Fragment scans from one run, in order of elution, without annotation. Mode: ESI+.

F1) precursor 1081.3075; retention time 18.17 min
mzs: [110.1388, 112.9769, 131.9978, 145.0687, 276.8807, 286.7019, 286.9906, 311.3448, 311.6971, 496.9566, 1016.5051]
intensities: [53, 50, 62, 66, 76, 76, 70, 74, 87, 88, 100]

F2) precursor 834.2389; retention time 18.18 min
mzs: [250.9130, 267.0190, 267.9720, 269.0061, 280.9580, 283.0370, 297.1081, 341.0531, 343.2921, 355.1080, 356.0570, 357.0390, 417.0270, 428.9780, 430.0590, 430.6530, 431.0310, 498.7870, 505.2480, 556.8150, 628.4510, 692.7840, 760.6680, 799.7001, 816.4120, 816.8820, 817.2791, 817.7040]
intensities: [12, 33, 13, 14, 17, 22, 6, 12, 7, 100, 47, 82, 13, 6, 7, 8, 31, 6, 20, 8, 8, 6, 10, 6, 14, 18, 13, 11]

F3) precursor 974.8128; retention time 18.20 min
mzs: [362.7650, 430.9570, 498.8270, 566.9310, 634.8490, 635.8221, 702.8961, 703.4841, 704.0651, 770.8150, 771.5500, 815.2640, 822.5350, 838.5040, 838.8691, 846.6150, 854.1300, 860.4650, 864.0630, 906.7720, 907.4320, 907.9850, 922.8260, 930.3530, 939.8890, 952.4341, 957.6940, 958.0270]
intensities: [11, 15, 16, 30, 26, 3, 75, 10, 4, 85, 7, 4, 3, 3, 100, 3, 3, 4, 4, 27, 8, 4, 3, 4, 5, 16, 5, 8]

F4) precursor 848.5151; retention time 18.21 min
mzs: [251.1460, 269.1331, 311.1060, 313.1350, 353.3871, 373.1440, 401.1380, 533.3810, 589.3030, 631.4850, 637.2651, 643.7260, 683.3290, 699.5100, 712.9041, 727.5131, 727.9191, 750.1900, 758.3030, 787.6650, 796.8570, 813.7480, 825.3931, 830.7451, 831.0630, 831.5781, 832.5771, 832.9790]
intensities: [4, 3, 3, 3, 5, 3, 5, 3, 3, 3, 6, 4, 6, 3, 4, 27, 3, 3, 3, 5, 3, 4, 7, 4, 3, 100, 8, 7]

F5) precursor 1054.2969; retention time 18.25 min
mzs: [138.0051, 149.0448, 167.0550, 221.0841, 225.0426, 239.0948, 240.0949, 281.0508, 284.9908, 285.0098, 295.1029, 299.0615, 300.0619, 355.0698, 356.0710, 359.0283, 360.0292, 370.2153, 394.2971, 415.0369, 416.0360, 425.0145, 429.0880, 430.0881, 488.9556, 508.4659, 712.6284, 894.4472]
intensities: [6, 12, 28, 22, 17, 56, 14, 12, 8, 23, 9, 91, 27, 100, 42, 59, 24, 8, 8, 13, 13, 8, 19, 10, 9, 8, 8, 8]

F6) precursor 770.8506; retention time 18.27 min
mzs: [226.9961, 362.8900, 363.3271, 428.7021, 430.2350, 430.8541, 497.4881, 498.8690, 499.3380, 499.7720, 557.4471, 566.0571, 566.8441, 567.5420, 634.8760, 635.4950, 635.9570, 642.8960, 701.9400, 702.4700, 702.8411, 703.2750, 703.8200, 707.8540, 718.3270, 718.6910, 724.8391, 753.6390]
intensities: [5, 17, 1, 1, 2, 41, 2, 60, 4, 3, 2, 2, 52, 2, 100, 3, 3, 1, 2, 3, 56, 4, 3, 1, 1, 2, 2, 4]

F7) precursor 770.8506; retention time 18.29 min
mzs: [144.8812, 153.0155, 158.9640, 173.1602, 189.9124, 192.0059, 211.8691, 226.9511, 245.9587, 280.0571, 294.9384, 304.0976, 341.3057, 362.9255, 374.0114, 387.4352, 430.9141, 520.3778, 654.7646]
intensities: [3, 3, 7, 4, 4, 4, 4, 100, 4, 4, 13, 4, 5, 24, 5, 5, 12, 5, 5]

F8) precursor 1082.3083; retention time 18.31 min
mzs: [128.1390, 346.8896, 469.1629, 854.3045, 854.8577, 871.5938, 899.4778, 942.3457, 968.1159]
intensities: [59, 100, 92, 86, 93, 86, 87, 88, 78]

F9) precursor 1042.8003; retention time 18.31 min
mzs: [362.7970, 430.7990, 498.8720, 566.7341, 626.7470, 634.7661, 635.0890, 638.6990, 692.9310, 702.8311, 703.4550, 769.0720, 769.7880, 770.8881, 771.8900, 809.8620, 837.5090, 837.8390, 838.8411, 839.7001, 873.7020, 898.0740, 906.8791, 907.9061, 920.2480, 941.0010, 974.8901, 983.3651]
intensities: [11, 22, 22, 20, 5, 20, 10, 6, 5, 96, 8, 8, 16, 100, 5, 8, 4, 5, 53, 10, 7, 4, 58, 5, 4, 8, 39, 6]

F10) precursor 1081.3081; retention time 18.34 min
mzs: [117.0571, 118.0295, 139.9594, 275.2212, 300.2626, 307.8015, 378.9078, 458.9347, 543.5500, 753.2490]
intensities: [67, 52, 66, 85, 77, 98, 95, 90, 94, 100]

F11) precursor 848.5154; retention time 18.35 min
mzs: [249.2080, 299.0840, 311.0240, 315.3420, 353.0700, 359.0880, 373.3110, 399.3340, 416.9720, 440.9751, 533.2800, 575.7070, 576.0120, 635.1251, 714.4730, 727.5350, 732.6710, 779.5450, 780.6940, 787.4351, 801.8630, 802.5120, 812.2650, 813.5090, 825.2850, 831.5870, 832.0430, 832.4720]
intensities: [4, 3, 5, 3, 3, 4, 19, 4, 5, 3, 3, 3, 3, 5, 3, 14, 3, 4, 6, 5, 3, 3, 3, 9, 3, 100, 3, 9]

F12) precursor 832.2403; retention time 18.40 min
mzs: [91.0571, 95.1290, 106.9996, 111.8664, 112.1102, 135.1358, 137.0242, 147.0985, 147.1060, 147.1143, 147.1217, 166.9220, 167.0549, 194.1273, 217.7780, 221.0842, 223.2359, 225.0414, 239.0944, 281.0509, 285.0094, 299.0608, 355.0695, 359.0275, 373.0773, 415.0340, 429.0889, 512.8134]
intensities: [5, 4, 5, 6, 6, 6, 6, 8, 30, 14, 10, 7, 9, 8, 9, 13, 8, 10, 34, 15, 11, 41, 100, 16, 9, 20, 20, 11]

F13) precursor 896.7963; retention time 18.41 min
mzs: [420.9701, 430.8750, 488.9550, 498.9051, 499.4730, 556.8260, 624.8610, 625.3240, 625.9950, 634.8100, 692.1860, 692.7850, 693.6551, 700.4321, 703.0470, 729.9990, 760.8930, 761.8760, 823.4800, 828.6110, 828.9460, 858.0960, 862.3750, 862.7680, 878.7020, 879.1590, 879.7141, 896.8090]
intensities: [11, 6, 17, 3, 3, 19, 46, 4, 3, 6, 3, 57, 7, 3, 3, 3, 100, 4, 4, 3, 32, 3, 3, 4, 3, 3, 5, 3]

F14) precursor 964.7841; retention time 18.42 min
mzs: [420.8461, 488.8880, 551.2880, 555.9930, 556.8200, 565.5600, 566.8240, 624.7740, 625.1080, 663.7141, 677.8911, 678.1960, 691.6880, 692.8381, 693.8410, 705.7120, 760.8580, 828.8810, 862.6930, 882.0131, 896.7820, 897.2710, 920.9970, 930.7681, 941.5820, 944.0970, 947.6830, 948.1190]
intensities: [11, 10, 5, 4, 18, 4, 12, 21, 5, 4, 5, 4, 14, 76, 5, 9, 86, 100, 6, 5, 49, 6, 4, 5, 4, 5, 13, 10]

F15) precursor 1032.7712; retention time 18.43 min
mzs: [420.8111, 421.2231, 430.9700, 446.6750, 488.9781, 556.6770, 556.9780, 566.8391, 624.8130, 634.5780, 692.8800, 697.3430, 760.7540, 761.4060, 770.8680, 828.8290, 829.4810, 847.5380, 874.3950, 880.9960, 896.3530, 896.8030, 930.6890, 955.2550, 964.7601, 999.3150, 1010.6191, 1015.2510]
intensities: [14, 8, 8, 4, 8, 6, 8, 8, 28, 6, 65, 4, 100, 8, 4, 47, 6, 4, 6, 5, 9, 71, 6, 5, 22, 6, 4, 8]

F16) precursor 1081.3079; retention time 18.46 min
mzs: [105.0330, 120.0946, 202.1719, 299.3068, 301.8452, 305.0030, 309.3669, 497.7904, 708.8579]
intensities: [47, 51, 69, 72, 87, 100, 70, 81, 88]

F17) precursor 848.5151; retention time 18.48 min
mzs: [280.9770, 312.9600, 337.2001, 353.2620, 373.1210, 485.3220, 489.2001, 503.1620, 553.9940, 567.6080, 576.7940, 577.2680, 606.6210, 611.3641, 644.7681, 699.5050, 712.7631, 727.4420, 748.5521, 765.1970, 780.6680, 787.4421, 788.4050, 794.8910, 809.8650, 813.6310, 831.0760, 831.5890]
intensities: [2, 3, 4, 4, 7, 3, 4, 3, 2, 4, 6, 4, 4, 3, 4, 4, 6, 14, 5, 4, 3, 9, 5, 2, 3, 11, 7, 100]

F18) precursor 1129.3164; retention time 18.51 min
mzs: [149.0447, 167.0552, 221.0841, 222.0837, 225.0425, 239.0945, 240.0960, 281.0508, 285.0093, 287.0048, 295.1023, 299.0614, 300.0626, 355.0698, 356.0705, 357.0680, 359.0282, 360.0290, 361.0270, 386.2034, 415.0359, 429.0883, 430.0893, 431.0897, 522.4235, 636.7603, 853.4780, 883.6892]
intensities: [20, 22, 39, 11, 51, 56, 13, 10, 22, 9, 13, 83, 21, 100, 34, 38, 75, 22, 28, 11, 15, 37, 13, 14, 9, 9, 9, 10]

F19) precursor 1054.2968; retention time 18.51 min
mzs: [117.0770, 137.8270, 149.0443, 167.0551, 221.0839, 225.0424, 238.9310, 239.0944, 251.8440, 281.0508, 285.0090, 299.0611, 355.0693, 359.0278, 415.0355, 429.0883, 689.8243, 693.1743, 940.4232, 960.0619]
intensities: [3, 4, 12, 14, 24, 29, 6, 51, 6, 12, 14, 89, 100, 52, 26, 19, 5, 6, 6, 7]

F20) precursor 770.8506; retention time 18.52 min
mzs: [226.9540, 295.0361, 362.8010, 363.1241, 430.4200, 430.9290, 497.9380, 498.4620, 498.8921, 500.2561, 566.0660, 566.7380, 567.0480, 568.1210, 633.5830, 634.1550, 634.8051, 635.3881, 636.3470, 702.8901, 703.3740, 703.8801, 704.4921, 726.8650, 747.3270, 753.7111, 755.5010, 761.9410]
intensities: [5, 4, 14, 13, 2, 65, 3, 3, 61, 3, 2, 39, 30, 2, 2, 5, 100, 6, 2, 76, 5, 2, 2, 2, 2, 5, 2, 2]

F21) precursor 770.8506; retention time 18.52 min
mzs: [91.9934, 97.9289, 114.1314, 158.9638, 202.1455, 226.9511, 232.1801, 279.3476, 294.9385, 362.9257, 430.9135, 467.4218, 753.3348]
intensities: [2, 2, 2, 8, 4, 100, 4, 4, 12, 35, 13, 4, 5]

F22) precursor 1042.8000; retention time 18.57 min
mzs: [430.7320, 431.4010, 498.7420, 499.0540, 567.0250, 634.5510, 634.9160, 702.8530, 769.8700, 770.8980, 771.7420, 838.2670, 838.8870, 839.8680, 872.8950, 906.3220, 906.8080, 907.6611, 909.0600, 940.7631, 941.6151, 973.4330, 973.8640, 974.9310, 1000.0450, 1004.9730, 1025.6321, 1026.2690]
intensities: [12, 4, 4, 6, 13, 4, 43, 43, 4, 100, 4, 5, 44, 8, 6, 7, 47, 7, 4, 6, 3, 9, 5, 26, 3, 3, 4, 4]

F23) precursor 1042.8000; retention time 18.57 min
mzs: [116.1570, 129.0616, 170.1938, 226.9513, 270.2241, 302.9033, 362.9262, 363.9588, 430.9140, 605.3062, 668.6614, 813.8357, 826.2627, 963.8114]
intensities: [11, 12, 14, 100, 17, 16, 81, 16, 66, 18, 19, 24, 19, 17]

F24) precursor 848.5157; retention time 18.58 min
mzs: [373.1951, 375.2340, 403.1170, 491.8020, 498.5210, 549.4240, 551.3250, 567.0940, 579.2440, 593.3300, 595.3920, 611.1640, 620.3510, 637.3080, 683.4680, 697.2850, 712.1680, 712.9551, 725.5240, 727.4930, 762.4030, 779.0311, 787.4180, 813.6790, 825.3900, 831.5330, 832.2211, 832.8370]
intensities: [16, 3, 3, 3, 3, 6, 3, 5, 4, 3, 3, 3, 3, 4, 5, 3, 3, 5, 5, 15, 3, 4, 8, 3, 5, 100, 5, 4]

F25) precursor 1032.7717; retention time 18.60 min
mzs: [352.8111, 420.9080, 488.8800, 498.7700, 556.9161, 624.8411, 625.2081, 634.8490, 692.8521, 702.9011, 705.8570, 760.8810, 808.3780, 822.8930, 828.5341, 828.8960, 838.7170, 888.8340, 896.7850, 902.5400, 919.1880, 930.3420, 930.8700, 940.5930, 964.7341, 975.8660, 1009.8930, 1015.7390]
intensities: [6, 9, 7, 5, 15, 32, 5, 10, 57, 7, 4, 100, 3, 4, 9, 43, 8, 5, 47, 4, 4, 8, 6, 3, 10, 7, 8, 5]

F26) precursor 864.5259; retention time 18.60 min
mzs: [251.1940, 253.2550, 329.1500, 371.2070, 373.1840, 430.8271, 477.2880, 549.4490, 606.6540, 609.2020, 638.7740, 639.3621, 660.9560, 672.3860, 679.7040, 696.9601, 703.6770, 728.6840, 743.5450, 804.4611, 829.5560, 830.0480, 830.5010, 832.6971, 846.4640, 847.5010, 848.1940, 848.8990]
intensities: [8, 3, 9, 5, 5, 6, 11, 5, 6, 4, 4, 18, 6, 6, 4, 6, 5, 8, 86, 6, 33, 7, 4, 4, 5, 100, 22, 5]

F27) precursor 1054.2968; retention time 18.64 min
mzs: [108.9717, 115.9121, 149.0444, 167.0548, 210.1360, 221.0839, 225.0427, 239.0945, 281.0504, 285.0091, 293.0418, 299.0613, 312.3302, 341.0178, 352.3529, 355.0695, 359.0279, 373.0794, 415.0367, 418.9951, 429.0879, 472.9657]
intensities: [3, 3, 11, 13, 6, 22, 29, 58, 11, 14, 6, 82, 7, 9, 5, 100, 57, 7, 20, 10, 20, 6]

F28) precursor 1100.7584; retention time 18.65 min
mzs: [352.7331, 362.7400, 498.9101, 556.8101, 624.9391, 692.8881, 760.8060, 761.4760, 762.0100, 828.7941, 829.2460, 838.9030, 862.8670, 896.2610, 896.7740, 897.2660, 897.8310, 906.6670, 964.4200, 964.8051, 972.8851, 997.0650, 1010.3970, 1032.7700, 1033.3931, 1065.5530, 1066.0630, 1083.8610]
intensities: [13, 6, 6, 22, 32, 57, 77, 12, 9, 100, 12, 11, 8, 9, 98, 19, 9, 8, 7, 74, 8, 10, 6, 16, 8, 10, 9, 11]

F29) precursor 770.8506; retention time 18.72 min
mzs: [226.9140, 227.9410, 294.9390, 362.9660, 363.4160, 430.3871, 430.9211, 439.4700, 498.2760, 498.8560, 499.4530, 499.7830, 566.4741, 566.8850, 618.0820, 633.3600, 633.8920, 634.4661, 634.9041, 636.0391, 639.8170, 694.9690, 702.4971, 702.9301, 703.8290, 736.8661, 747.3720, 753.4291]
intensities: [9, 1, 3, 15, 1, 2, 63, 1, 2, 73, 2, 2, 5, 69, 1, 2, 4, 5, 100, 3, 1, 2, 2, 71, 3, 2, 1, 3]

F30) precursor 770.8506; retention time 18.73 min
mzs: [85.0343, 90.9766, 93.1065, 107.8621, 136.1119, 146.1759, 158.9639, 226.9511, 244.8281, 294.9387, 362.9259, 430.9122, 437.5296, 510.9896, 550.6165, 595.7015, 691.8453]
intensities: [2, 3, 2, 2, 4, 3, 8, 100, 4, 10, 27, 11, 4, 4, 4, 4, 4]

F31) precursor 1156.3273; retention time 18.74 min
mzs: [216.2350, 293.7985, 493.1295, 530.9028, 534.0352, 547.7236]
intensities: [83, 96, 90, 83, 92, 100]

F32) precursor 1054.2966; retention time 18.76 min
mzs: [125.1238, 132.0484, 146.1633, 149.0447, 154.0020, 167.0553, 173.9091, 221.0845, 225.0427, 229.2913, 234.7812, 239.0948, 281.0515, 285.0103, 299.0618, 300.0632, 344.9765, 355.0701, 356.0699, 359.0285, 360.0294, 415.0374, 416.0373, 429.0880, 430.0880, 440.9226, 826.6808]
intensities: [5, 6, 6, 13, 6, 25, 7, 20, 34, 7, 7, 69, 14, 13, 76, 20, 10, 100, 27, 48, 15, 14, 20, 13, 11, 9, 9]

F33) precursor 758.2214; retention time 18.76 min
mzs: [85.0052, 92.8859, 100.9004, 104.0823, 116.8966, 126.0312, 149.0449, 167.0551, 190.9332, 239.0949, 279.8624, 281.0513, 299.0614, 339.2201, 355.0694, 359.0280, 415.0366, 429.0873, 742.8867]
intensities: [4, 6, 5, 6, 6, 7, 9, 20, 9, 19, 10, 15, 100, 10, 35, 39, 35, 24, 13]

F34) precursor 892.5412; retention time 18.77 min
mzs: [313.1300, 323.1640, 360.2920, 373.3031, 460.5001, 507.3430, 529.4921, 566.8250, 593.4921, 687.4930, 688.8450, 692.2000, 699.4610, 771.4780, 787.5430, 788.4810, 797.0320, 815.3630, 824.5450, 831.8020, 840.7170, 853.4000, 857.5270, 875.0690, 875.5881, 876.0150, 876.4290, 876.8190]
intensities: [3, 4, 3, 6, 4, 4, 4, 4, 11, 3, 5, 3, 5, 21, 4, 4, 4, 5, 9, 6, 9, 5, 5, 12, 100, 14, 3, 3]

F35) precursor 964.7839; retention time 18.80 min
mzs: [362.8820, 420.7770, 430.8820, 488.7031, 556.6180, 556.9620, 624.8740, 692.8100, 693.4640, 693.8290, 702.8720, 760.4211, 760.8171, 761.6910, 828.4460, 828.8381, 829.1520, 845.3390, 862.8630, 863.3140, 889.9170, 896.4070, 896.7560, 897.6411, 898.2290, 946.8000, 947.4580, 947.8560]
intensities: [5, 16, 5, 18, 15, 9, 43, 100, 4, 6, 6, 8, 96, 8, 9, 75, 4, 4, 4, 4, 4, 9, 35, 5, 7, 7, 15, 5]

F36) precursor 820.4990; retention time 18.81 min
mzs: [309.1990, 329.2561, 470.5590, 477.3020, 505.0531, 545.3470, 547.6170, 548.7831, 549.3990, 567.3370, 583.3830, 595.3040, 616.8480, 655.4380, 684.0600, 684.8430, 699.3881, 699.7841, 713.6191, 741.6210, 752.8030, 753.2601, 785.5570, 797.5831, 802.5281, 803.5660, 804.4070, 804.9871]
intensities: [3, 7, 3, 25, 4, 3, 3, 5, 3, 3, 4, 7, 22, 8, 3, 24, 53, 14, 3, 3, 18, 3, 26, 10, 8, 100, 8, 3]

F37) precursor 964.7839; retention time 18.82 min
mzs: [98.9441, 108.9843, 134.9380, 157.9573, 158.9642, 200.8196, 216.9221, 226.9516, 259.0101, 352.8972, 420.8845, 439.6852, 470.7472, 496.6826, 626.4673]
intensities: [21, 20, 24, 28, 37, 30, 43, 76, 34, 100, 92, 39, 38, 37, 38]

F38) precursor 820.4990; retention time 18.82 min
mzs: [89.0597, 105.0695, 133.0856, 158.1539, 191.8516, 218.9178, 240.0519, 287.8408, 325.3812, 329.1902, 398.8970, 417.6530, 485.9084]
intensities: [58, 59, 100, 56, 48, 44, 49, 48, 49, 71, 55, 58, 54]

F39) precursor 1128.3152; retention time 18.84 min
mzs: [149.0444, 167.0553, 221.0843, 225.0428, 226.8890, 239.0949, 240.0953, 281.0503, 282.0514, 285.0097, 287.1092, 299.0616, 300.0625, 341.0170, 344.9781, 355.0698, 356.0704, 359.0285, 360.0295, 362.0847, 415.0377, 416.0366, 418.9951, 429.0881, 430.0886, 500.0197, 1068.5759, 1098.8901]
intensities: [9, 22, 20, 39, 7, 55, 10, 15, 10, 19, 7, 62, 25, 8, 7, 100, 44, 55, 13, 7, 20, 12, 11, 35, 14, 9, 9, 7]

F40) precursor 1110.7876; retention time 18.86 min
mzs: [430.9411, 498.9041, 566.8870, 634.9110, 639.2770, 702.3510, 702.8950, 703.7760, 770.8760, 838.4370, 838.8691, 839.4371, 872.6351, 893.9240, 906.5471, 906.9241, 907.6360, 939.1900, 974.2390, 974.7690, 975.1241, 975.7380, 1020.0920, 1042.5901, 1042.9000, 1087.1741, 1087.8730, 1093.5410]
intensities: [13, 15, 12, 31, 5, 6, 48, 6, 76, 8, 100, 11, 6, 5, 5, 52, 5, 5, 9, 99, 8, 13, 5, 8, 21, 9, 6, 6]

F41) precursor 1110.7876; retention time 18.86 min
mzs: [123.0080, 127.0166, 158.0144, 163.0832, 163.9111, 220.7705, 226.9513, 237.1750, 276.1722, 328.2962, 362.9263, 430.9137, 498.9003, 499.9560]
intensities: [19, 15, 20, 17, 19, 18, 96, 20, 20, 18, 99, 100, 33, 20]

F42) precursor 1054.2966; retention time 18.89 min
mzs: [116.8462, 149.0445, 151.0986, 167.0551, 221.0840, 225.0424, 230.9068, 239.0945, 270.9950, 281.0515, 285.0100, 299.0615, 341.0187, 344.9764, 355.0696, 359.0279, 373.0818, 411.3135, 415.0362, 429.0890, 442.4185, 516.0377, 799.9945]
intensities: [4, 6, 6, 16, 15, 28, 5, 46, 6, 13, 8, 87, 7, 7, 100, 53, 9, 5, 30, 15, 6, 6, 7]

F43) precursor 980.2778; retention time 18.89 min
mzs: [97.9467, 98.1264, 106.8640, 108.0340, 108.1288, 133.0863, 144.9395, 149.0446, 167.0555, 221.0846, 225.0426, 234.0444, 239.0946, 281.0505, 285.0084, 295.1029, 299.0618, 326.2751, 341.0186, 344.9766, 355.0699, 359.0283, 364.9975, 415.0370, 429.0885]
intensities: [4, 4, 4, 5, 5, 6, 6, 12, 16, 24, 25, 7, 41, 15, 9, 8, 100, 7, 18, 11, 64, 73, 7, 32, 35]

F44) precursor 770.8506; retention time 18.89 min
mzs: [226.9630, 294.8031, 362.8531, 430.8781, 455.2061, 471.5030, 496.1790, 498.8831, 499.7220, 566.4260, 566.8431, 567.7110, 568.1320, 633.7341, 634.8990, 635.6981, 636.1620, 671.0050, 701.5450, 702.3110, 702.8840, 703.5201, 703.8760, 704.2490, 727.5950, 752.8600, 753.7770]
intensities: [3, 2, 27, 52, 1, 2, 1, 64, 4, 2, 81, 2, 1, 2, 100, 1, 2, 2, 2, 2, 79, 4, 2, 1, 1, 3, 2]

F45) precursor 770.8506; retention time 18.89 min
mzs: [90.9766, 92.0735, 98.0328, 122.1294, 158.9640, 193.1741, 226.9509, 294.9383, 303.7539, 362.9254, 430.9126, 582.7043, 611.3273, 638.3940, 690.3524]
intensities: [4, 2, 2, 2, 6, 3, 100, 19, 3, 28, 13, 4, 4, 3, 4]

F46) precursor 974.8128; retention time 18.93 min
mzs: [362.8711, 430.9170, 431.8680, 498.9470, 566.8580, 634.8670, 702.8350, 725.8760, 768.5950, 770.8780, 771.7280, 797.6020, 813.4900, 837.3990, 837.9770, 838.8571, 839.5580, 898.2650, 906.2670, 906.8510, 907.3630, 930.9410, 940.8240, 948.9570, 953.2391, 956.4100, 957.6260, 957.9290]
intensities: [8, 29, 2, 17, 27, 41, 100, 3, 2, 81, 2, 3, 2, 3, 2, 81, 3, 3, 3, 39, 2, 2, 3, 3, 3, 5, 4, 7]

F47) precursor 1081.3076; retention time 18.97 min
mzs: [103.1386, 108.0324, 112.0859, 118.8451, 123.0338, 148.0123, 206.0752, 228.0701, 259.9049, 281.7806, 286.0863, 463.6504, 484.1207]
intensities: [47, 72, 61, 67, 66, 74, 85, 94, 88, 88, 88, 100, 98]

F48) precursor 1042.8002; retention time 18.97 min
mzs: [295.1180, 362.8411, 363.1950, 430.8750, 498.9441, 566.8390, 586.4630, 634.7070, 635.0990, 635.8251, 702.8611, 703.3150, 769.8101, 770.8301, 771.5820, 772.0750, 838.8521, 905.9840, 906.3701, 906.8360, 907.6130, 914.9760, 965.7811, 974.8300, 996.8311, 997.3280, 1025.6260, 1026.1290]
intensities: [4, 6, 3, 14, 12, 23, 3, 22, 7, 3, 37, 4, 3, 100, 4, 4, 95, 4, 6, 56, 7, 4, 4, 15, 3, 3, 6, 2]

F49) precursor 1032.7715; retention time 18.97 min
mzs: [488.8201, 498.7841, 556.8550, 624.7550, 676.8240, 692.8381, 702.8390, 732.4780, 750.4940, 759.6850, 760.7640, 761.3590, 778.6830, 811.8600, 828.8220, 829.6670, 839.8710, 886.8150, 896.7570, 914.2441, 922.3751, 926.1410, 964.7801, 965.2950, 970.3790, 983.5931, 998.1990, 998.5310]
intensities: [6, 5, 15, 15, 4, 49, 5, 5, 4, 8, 100, 4, 4, 4, 60, 4, 4, 6, 75, 4, 5, 4, 17, 6, 5, 7, 4, 4]

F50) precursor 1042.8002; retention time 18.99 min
mzs: [114.8456, 135.1332, 203.0743, 220.9995, 226.9515, 362.9259, 411.3399, 430.9135, 542.9976, 578.6412, 824.7512]
intensities: [14, 19, 26, 21, 100, 93, 24, 81, 23, 23, 28]

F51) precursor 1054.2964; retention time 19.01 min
mzs: [146.0988, 149.9621, 167.0553, 221.0843, 225.0427, 239.0945, 240.0968, 281.0509, 285.0099, 299.0614, 300.0620, 309.8817, 313.9844, 341.0168, 355.0696, 356.0707, 359.0276, 360.0285, 415.0378, 416.0368, 429.0887, 429.7596, 430.0859, 463.6964, 776.5841, 980.0394]
intensities: [6, 6, 24, 31, 32, 56, 8, 11, 16, 79, 28, 7, 8, 14, 100, 43, 47, 29, 21, 16, 24, 9, 11, 10, 10, 10]

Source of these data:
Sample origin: Komagataella phaffii
Mass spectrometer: Orbitrap ID-X
Method: reverse phase, positive mode, MSn (MS3) on Orbitrap ID-X
Material: yeast cells
Project: Komagataella phaffii lipids RP IDX
Keywords: yeast, RP, lipids
